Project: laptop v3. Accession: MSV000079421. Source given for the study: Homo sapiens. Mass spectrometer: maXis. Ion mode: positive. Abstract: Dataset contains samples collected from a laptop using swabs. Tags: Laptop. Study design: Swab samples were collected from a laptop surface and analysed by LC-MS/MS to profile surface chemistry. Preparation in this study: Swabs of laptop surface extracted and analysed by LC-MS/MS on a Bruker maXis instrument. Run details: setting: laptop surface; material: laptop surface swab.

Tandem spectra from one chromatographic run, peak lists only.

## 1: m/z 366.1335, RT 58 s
148.0534 (52%)
160.9935 (56%)
179.0016 (44%)
183.0992 (100%)
185.0756 (47%)
187.1482 (56%)
198.9669 (49%)
199.0567 (43%)
208.0727 (49%)
221.0714 (48%)
225.0392 (63%)
227.0603 (46%)
240.9698 (49%)
246.1274 (48%)
271.0726 (44%)
289.2129 (52%)
300.0497 (47%)
317.1335 (43%)

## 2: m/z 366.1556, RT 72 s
141.9524 (88%)
146.9738 (57%)
163.9312 (67%)
182.0850 (77%)
182.1333 (78%)
183.0999 (100%)
199.0936 (58%)
203.0323 (58%)
210.0798 (55%)
220.0791 (77%)
233.0715 (68%)
283.0775 (55%)
303.0990 (61%)
320.2145 (80%)
338.2979 (58%)
342.2485 (61%)
349.1848 (62%)
349.2108 (65%)

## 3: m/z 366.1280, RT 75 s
140.0657 (70%)
165.0891 (78%)
168.0998 (68%)
169.0189 (68%)
181.1658 (88%)
183.0992 (82%)
185.0838 (78%)
196.0355 (65%)
201.7875 (92%)
208.1129 (70%)
225.1258 (72%)
229.0814 (67%)
243.0967 (100%)
279.1533 (67%)
292.0403 (77%)
293.0879 (68%)
307.2014 (77%)
324.1446 (90%)

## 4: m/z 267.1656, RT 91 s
52.9536 (45%)
100.0455 (36%)
125.0991 (40%)
128.1062 (57%)
136.1792 (37%)
149.1004 (52%)
153.0329 (41%)
157.0939 (48%)
165.0966 (36%)
167.0751 (39%)
169.1351 (43%)
173.1009 (36%)
185.0890 (41%)
217.0685 (43%)
220.0377 (41%)
256.9984 (44%)
258.0803 (37%)
265.1403 (100%)

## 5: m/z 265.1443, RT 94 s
113.0109 (57%)
123.0635 (57%)
125.0635 (100%)
136.0631 (53%)
154.9800 (67%)
176.1528 (56%)
179.9925 (68%)
181.1228 (58%)
189.1365 (54%)
191.1794 (52%)
193.9886 (66%)
195.1009 (58%)
203.1058 (54%)
215.0516 (54%)
221.1156 (65%)
236.1017 (54%)
250.0266 (52%)
265.1451 (68%)

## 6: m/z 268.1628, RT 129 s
126.0596 (70%)
152.0750 (61%)
170.1219 (61%)
185.1350 (81%)
187.1046 (57%)
189.9414 (85%)
190.0565 (57%)
197.1227 (61%)
208.0783 (57%)
208.9168 (70%)
224.9824 (56%)
225.0378 (55%)
227.1440 (79%)
231.1355 (66%)
249.1540 (57%)
250.1116 (55%)
252.1189 (56%)
268.1637 (100%)

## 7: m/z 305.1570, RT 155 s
94.0419 (20%)
113.0660 (14%)
122.0365 (71%)
123.0456 (11%)
128.0659 (19%)
137.0599 (100%)
138.0622 (26%)
142.0788 (13%)
147.0751 (12%)
152.0627 (18%)
153.0728 (22%)
157.1962 (12%)
169.0598 (13%)
169.1508 (12%)
181.0642 (44%)
210.0855 (12%)
223.9726 (13%)
257.1294 (11%)

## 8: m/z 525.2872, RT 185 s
96.0526 (7%)
147.0461 (9%)
151.0403 (15%)
152.0457 (7%)
181.0498 (12%)
201.0931 (8%)
203.0737 (10%)
205.0850 (8%)
219.1033 (12%)
266.0637 (9%)
267.1576 (8%)
268.1583 (8%)
281.1619 (7%)
283.1501 (11%)
295.1129 (8%)
297.1611 (8%)
321.1583 (7%)
525.2868 (100%)

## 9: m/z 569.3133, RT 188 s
131.0467 (7%)
157.9275 (4%)
161.0945 (5%)
164.9894 (5%)
181.0514 (10%)
197.0753 (5%)
198.1263 (5%)
205.0473 (8%)
249.1063 (6%)
269.1737 (5%)
281.0799 (4%)
281.1135 (4%)
307.1565 (6%)
308.1580 (4%)
323.1490 (6%)
325.1958 (12%)
363.0953 (5%)
569.3130 (100%)

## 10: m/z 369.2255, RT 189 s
124.0250 (16%)
125.1637 (15%)
132.0205 (25%)
135.0792 (25%)
142.0874 (15%)
147.1185 (14%)
158.1000 (18%)
160.9910 (14%)
163.0437 (16%)
163.0768 (15%)
182.0608 (26%)
227.0572 (15%)
309.1317 (18%)
310.1745 (20%)
325.3199 (16%)
351.2463 (14%)
367.2077 (72%)
369.2259 (100%)

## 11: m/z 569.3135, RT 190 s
123.0423 (27%)
180.0809 (24%)
181.0499 (68%)
197.0875 (30%)
205.0504 (24%)
208.1702 (18%)
272.1572 (18%)
273.0759 (23%)
293.0842 (21%)
307.1492 (53%)
309.0897 (18%)
312.1492 (18%)
323.1475 (45%)
331.1163 (19%)
341.1452 (21%)
353.1868 (18%)
355.2115 (18%)
569.3154 (100%)

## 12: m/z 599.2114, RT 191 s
147.0749 (19%)
151.0761 (22%)
167.0696 (52%)
175.0736 (24%)
181.0502 (79%)
191.1106 (19%)
205.0456 (100%)
205.0890 (20%)
267.1454 (21%)
346.1517 (19%)
347.1472 (18%)
353.2009 (19%)
371.1563 (20%)
417.1557 (32%)
418.1626 (19%)
539.2547 (21%)
597.3161 (25%)
599.2090 (41%)

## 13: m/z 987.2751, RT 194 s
137.0630 (2%)
162.0279 (3%)
167.0719 (2%)
181.0502 (12%)
283.0771 (2%)
343.0962 (3%)
365.0869 (3%)
463.1042 (2%)
475.1224 (5%)
487.2017 (3%)
489.1356 (6%)
505.1303 (100%)
506.1349 (26%)
507.1371 (7%)
508.1425 (3%)
519.1378 (5%)
533.1655 (3%)
605.2247 (2%)

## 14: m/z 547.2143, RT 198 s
105.0839 (9%)
123.0407 (11%)
124.0581 (10%)
156.0363 (10%)
184.0746 (13%)
193.0481 (12%)
193.1006 (9%)
229.0841 (10%)
267.1544 (24%)
303.0780 (12%)
305.1794 (11%)
307.1526 (22%)
353.0932 (12%)
375.1291 (9%)
384.1138 (10%)
404.1113 (9%)
545.2049 (11%)
547.2132 (100%)

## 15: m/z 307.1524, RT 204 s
95.0437 (12%)
118.0443 (14%)
137.1092 (14%)
142.0805 (15%)
145.0636 (15%)
149.0618 (13%)
154.9802 (14%)
163.0744 (13%)
191.0835 (23%)
194.9040 (13%)
198.1265 (14%)
202.1239 (13%)
248.1033 (13%)
263.1786 (17%)
276.0457 (15%)
289.1450 (13%)
305.1133 (13%)
307.1544 (100%)

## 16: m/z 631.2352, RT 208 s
131.0536 (16%)
133.0646 (20%)
151.0373 (34%)
163.0743 (18%)
169.1250 (15%)
177.0562 (20%)
181.0521 (66%)
207.0758 (14%)
209.0811 (18%)
225.0960 (19%)
233.0746 (16%)
247.0831 (16%)
253.1051 (19%)
347.1870 (14%)
419.1479 (16%)
445.0900 (16%)
445.1761 (22%)
631.2346 (100%)

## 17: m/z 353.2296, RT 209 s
66.9457 (10%)
123.0724 (10%)
146.0399 (13%)
153.0281 (11%)
161.0945 (10%)
167.0880 (14%)
198.0284 (14%)
205.0661 (11%)
216.1058 (11%)
220.1411 (11%)
236.0011 (11%)
237.1143 (15%)
239.0997 (11%)
268.0721 (11%)
335.2197 (46%)
351.1751 (37%)
351.2149 (59%)
353.2299 (100%)

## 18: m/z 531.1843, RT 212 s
126.0621 (22%)
151.0415 (15%)
153.0556 (33%)
181.0492 (100%)
182.0523 (73%)
183.0575 (21%)
185.0804 (22%)
186.0773 (11%)
320.1227 (9%)
324.0842 (10%)
324.1271 (10%)
326.0914 (12%)
349.1627 (11%)
349.2007 (21%)
351.1762 (13%)
351.2161 (12%)
387.1333 (10%)
531.1837 (64%)

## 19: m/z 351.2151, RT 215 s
91.0787 (14%)
95.0495 (13%)
119.0489 (12%)
124.0738 (13%)
125.0770 (12%)
176.1028 (12%)
182.0813 (15%)
191.1053 (12%)
202.0700 (16%)
203.0748 (13%)
205.1344 (18%)
208.1817 (12%)
257.1166 (12%)
287.1375 (13%)
333.1532 (12%)
333.2046 (17%)
349.1938 (15%)
351.2108 (100%)

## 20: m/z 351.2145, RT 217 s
72.0998 (6%)
141.8647 (5%)
151.0787 (9%)
152.0236 (6%)
161.8728 (6%)
170.1582 (6%)
194.0386 (5%)
201.9258 (6%)
223.0152 (6%)
251.1239 (8%)
265.0685 (5%)
277.1024 (6%)
278.0280 (5%)
293.1740 (6%)
293.2375 (6%)
333.1993 (12%)
349.1915 (9%)
351.2124 (100%)

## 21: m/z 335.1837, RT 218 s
113.9728 (15%)
121.0402 (13%)
122.0377 (25%)
151.0469 (16%)
154.0753 (14%)
163.9540 (13%)
165.0622 (12%)
167.0706 (22%)
171.0804 (13%)
174.0351 (13%)
185.0621 (14%)
199.0286 (12%)
204.1047 (13%)
230.9784 (14%)
249.1754 (13%)
251.1254 (14%)
257.0878 (13%)
335.1837 (100%)

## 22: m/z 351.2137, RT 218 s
131.0831 (9%)
138.0466 (9%)
144.0473 (9%)
152.8042 (9%)
168.0893 (9%)
212.9978 (9%)
222.0777 (9%)
224.1182 (9%)
235.0965 (35%)
236.0965 (10%)
278.0998 (11%)
309.1526 (9%)
322.1318 (10%)
333.2010 (32%)
349.1064 (10%)
349.1568 (12%)
349.2000 (11%)
351.2113 (100%)

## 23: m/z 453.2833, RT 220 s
161.0741 (6%)
200.1128 (6%)
257.0398 (6%)
262.1790 (6%)
271.1148 (6%)
275.0780 (6%)
277.1421 (6%)
279.1695 (6%)
291.8394 (6%)
364.2326 (6%)
394.2279 (7%)
401.1387 (7%)
407.2554 (7%)
433.2561 (6%)
434.2607 (6%)
435.2704 (11%)
451.2617 (30%)
453.2809 (100%)

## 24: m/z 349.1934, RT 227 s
91.0558 (20%)
101.0564 (19%)
105.0667 (20%)
107.0457 (43%)
115.0537 (30%)
117.0688 (24%)
118.0809 (23%)
123.0480 (21%)
131.0512 (20%)
147.0508 (20%)
162.0802 (21%)
165.0640 (22%)
171.1147 (21%)
199.0425 (20%)
209.1065 (21%)
220.0435 (20%)
331.1885 (20%)
349.1985 (100%)

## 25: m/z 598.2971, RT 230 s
107.0472 (16%)
125.0000 (20%)
133.0620 (12%)
157.1037 (13%)
167.0661 (50%)
181.0454 (11%)
181.0856 (13%)
184.0712 (100%)
185.0771 (17%)
191.0717 (12%)
192.1097 (12%)
209.0758 (12%)
308.1636 (11%)
325.1083 (11%)
395.1945 (13%)
455.2643 (12%)
595.3555 (20%)
596.3451 (18%)

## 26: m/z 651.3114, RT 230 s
124.9990 (29%)
131.0873 (34%)
205.0496 (43%)
210.0770 (30%)
221.1315 (30%)
231.1415 (34%)
233.0782 (41%)
233.1138 (32%)
233.1472 (100%)
234.0813 (27%)
235.1303 (39%)
237.1086 (37%)
281.1806 (28%)
353.1995 (29%)
379.2071 (31%)
391.2057 (28%)
441.1462 (50%)
563.3212 (32%)

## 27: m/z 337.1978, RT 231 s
114.8938 (12%)
116.0603 (11%)
133.1011 (10%)
147.0532 (13%)
149.1368 (11%)
161.0994 (14%)
162.0700 (12%)
185.1160 (11%)
191.0337 (10%)
211.0202 (12%)
225.0598 (10%)
233.1471 (15%)
261.0854 (11%)
290.1840 (10%)
320.2095 (12%)
335.1808 (30%)
335.2272 (11%)
337.1985 (100%)

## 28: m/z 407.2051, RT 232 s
107.0891 (14%)
109.0280 (14%)
121.0074 (14%)
121.0660 (16%)
123.0437 (14%)
147.0461 (14%)
153.0527 (14%)
187.0611 (15%)
200.0679 (19%)
225.1018 (21%)
233.1206 (33%)
234.2018 (15%)
246.7954 (15%)
251.1251 (100%)
255.1211 (14%)
293.1361 (23%)
405.2064 (24%)
407.2057 (70%)

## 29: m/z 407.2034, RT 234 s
105.0717 (11%)
167.0745 (11%)
176.1185 (10%)
185.0891 (15%)
204.0790 (13%)
227.0412 (11%)
233.1122 (12%)
244.0912 (11%)
251.1244 (31%)
251.1883 (10%)
273.0831 (12%)
285.1588 (11%)
293.1332 (11%)
331.0439 (11%)
335.1740 (15%)
402.3425 (12%)
405.2242 (20%)
407.2031 (100%)

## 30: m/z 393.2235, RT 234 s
95.0513 (17%)
101.0605 (12%)
128.0703 (12%)
130.0674 (12%)
144.0926 (11%)
151.0322 (13%)
173.0976 (12%)
177.0672 (12%)
190.0922 (12%)
201.0705 (12%)
204.1643 (12%)
249.1125 (11%)
328.2566 (11%)
334.1606 (15%)
370.8624 (11%)
375.2077 (14%)
391.2098 (19%)
393.2240 (100%)
